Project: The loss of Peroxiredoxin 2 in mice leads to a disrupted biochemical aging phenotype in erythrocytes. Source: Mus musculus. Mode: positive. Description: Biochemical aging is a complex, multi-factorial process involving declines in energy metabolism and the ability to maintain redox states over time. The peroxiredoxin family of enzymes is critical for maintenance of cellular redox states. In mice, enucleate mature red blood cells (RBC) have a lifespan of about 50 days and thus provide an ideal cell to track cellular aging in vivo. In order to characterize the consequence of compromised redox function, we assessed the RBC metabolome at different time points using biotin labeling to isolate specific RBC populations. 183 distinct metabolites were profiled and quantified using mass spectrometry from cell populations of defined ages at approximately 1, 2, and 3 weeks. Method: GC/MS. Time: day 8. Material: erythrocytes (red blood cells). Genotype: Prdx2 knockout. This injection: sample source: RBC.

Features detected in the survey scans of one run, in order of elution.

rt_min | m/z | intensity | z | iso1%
15.20 | 146.3 | 1.1e5 | - | -
15.20 | 134.1 | 8.5e4 | - | -
15.21 | 72.3 | 1.5e5 | - | -
15.21 | 133.6 | 6.4e4 | - | -
15.21 | 431.1 | 6.3e4 | 1 | 46
15.21 | 357.2 | 6.0e4 | - | -
15.21 | 205.6 | 1.9e5 | - | -
15.22 | 177.2 | 8.8e4 | - | -
15.22 | 268.1 | 6.1e4 | - | -
15.22 | 96.1 | 1.8e5 | - | -
15.22 | 327.0 | 1.5e5 | - | -
15.23 | 220.9 | 1.1e5 | - | -
15.24 | 206.2 | 2.5e5 | - | -
15.24 | 299.2 | 8.0e4 | - | -
15.24 | 222.2 | 6.5e4 | - | -
15.24 | 219.0 | 6.1e4 | - | -
15.24 | 339.3 | 6.7e4 | - | -
15.24 | 177.0 | 1.2e5 | - | -
15.24 | 95.7 | 9.2e4 | - | -
15.24 | 279.6 | 9.1e4 | - | -
15.24 | 221.5 | 7.8e4 | - | -
15.24 | 204.1 | 6.6e4 | - | -
15.24 | 190.2 | 6.3e4 | - | -
15.24 | 77.3 | 6.3e4 | - | -
15.25 | 121.1 | 6.2e4 | - | -
15.25 | 135.1 | 1.2e5 | - | -
15.25 | 329.2 | 6.5e4 | 1 | 37
15.26 | 326.2 | 7.7e4 | - | -
15.26 | 163.0 | 7.6e4 | - | -
15.26 | 134.6 | 6.8e4 | - | -
15.26 | 325.9 | 6.6e4 | - | -
15.26 | 205.7 | 2.0e5 | - | -
15.27 | 398.9 | 6.0e4 | - | -
15.27 | 401.0 | 8.7e4 | - | -
15.28 | 284.1 | 8.2e4 | - | -
15.28 | 131.1 | 7.3e4 | - | -
15.28 | 415.3 | 7.0e4 | - | -
15.29 | 203.0 | 6.7e4 | - | -
15.29 | 204.5 | 6.6e4 | - | -
15.29 | 269.0 | 6.1e4 | - | -
15.29 | 197.2 | 8.3e4 | - | -
15.29 | 96.9 | 7.8e4 | - | -
15.29 | 134.0 | 6.0e4 | - | -
15.29 | 343.2 | 1.4e5 | 1 | 27
15.29 | 115.2 | 7.1e4 | - | -
15.29 | 203.6 | 6.9e4 | - | -
15.29 | 103.2 | 6.1e4 | - | -
15.30 | 146.2 | 9.6e4 | - | -
15.30 | 119.0 | 8.7e4 | - | -
15.30 | 430.3 | 9.6e4 | - | -
15.30 | 268.2 | 9.1e4 | - | -
15.31 | 358.9 | 6.4e4 | - | -
15.31 | 77.1 | 8.4e4 | - | -
15.31 | 342.1 | 1.9e5 | - | -
15.31 | 280.4 | 8.5e4 | - | -
15.31 | 324.5 | 6.3e4 | - | -
15.32 | 356.0 | 8.1e4 | - | -
15.32 | 72.2 | 1.6e5 | - | -
15.32 | 59.1 | 8.8e4 | - | -
15.32 | 327.7 | 6.6e4 | - | -
15.32 | 219.1 | 6.0e4 | - | -
15.33 | 429.5 | 1.5e5 | - | -
15.33 | 78.2 | 6.5e4 | - | -
15.33 | 340.5 | 1.4e5 | - | -
15.33 | 357.1 | 6.6e4 | - | -
15.34 | 69.2 | 5.9e4 | - | -
15.34 | 149.0 | 9.8e4 | - | -
15.35 | 195.2 | 8.8e4 | - | -
15.35 | 197.0 | 6.8e4 | - | -
15.35 | 299.0 | 6.0e4 | - | -
15.36 | 429.1 | 1.6e5 | - | -
15.36 | 119.1 | 8.6e4 | - | -
15.36 | 326.7 | 7.4e4 | - | -
15.36 | 400.9 | 7.2e4 | - | -
15.36 | 204.2 | 7.0e4 | - | -
15.36 | 71.2 | 6.7e4 | - | -
15.36 | 190.3 | 6.3e4 | - | -
15.36 | 132.5 | 1.2e5 | - | -
15.37 | 249.1 | 9.3e4 | - | -
15.37 | 77.1 | 8.0e4 | - | -
15.37 | 266.2 | 6.6e4 | - | -
15.37 | 146.2 | 8.8e4 | - | -
15.38 | 343.1 | 1.4e5 | 1 | 19
15.38 | 340.1 | 8.5e4 | - | -
15.38 | 279.7 | 6.9e4 | - | -
15.39 | 415.1 | 1.1e5 | 1 | 31
15.39 | 210.1 | 8.6e4 | - | -
15.39 | 117.1 | 7.8e4 | - | -
15.39 | 326.0 | 8.8e4 | - | -
15.40 | 250.9 | 6.7e4 | - | -
15.40 | 71.6 | 7.0e4 | - | -
15.40 | 339.3 | 6.0e4 | - | -
15.41 | 95.5 | 1.4e5 | - | -
15.41 | 299.0 | 6.4e4 | - | -
15.41 | 134.1 | 6.2e4 | - | -
15.41 | 190.2 | 9.4e4 | - | -
15.41 | 82.1 | 8.3e4 | - | -
15.41 | 118.6 | 6.9e4 | - | -
15.41 | 401.1 | 6.6e4 | - | -
15.42 | 430.1 | 8.2e4 | - | -
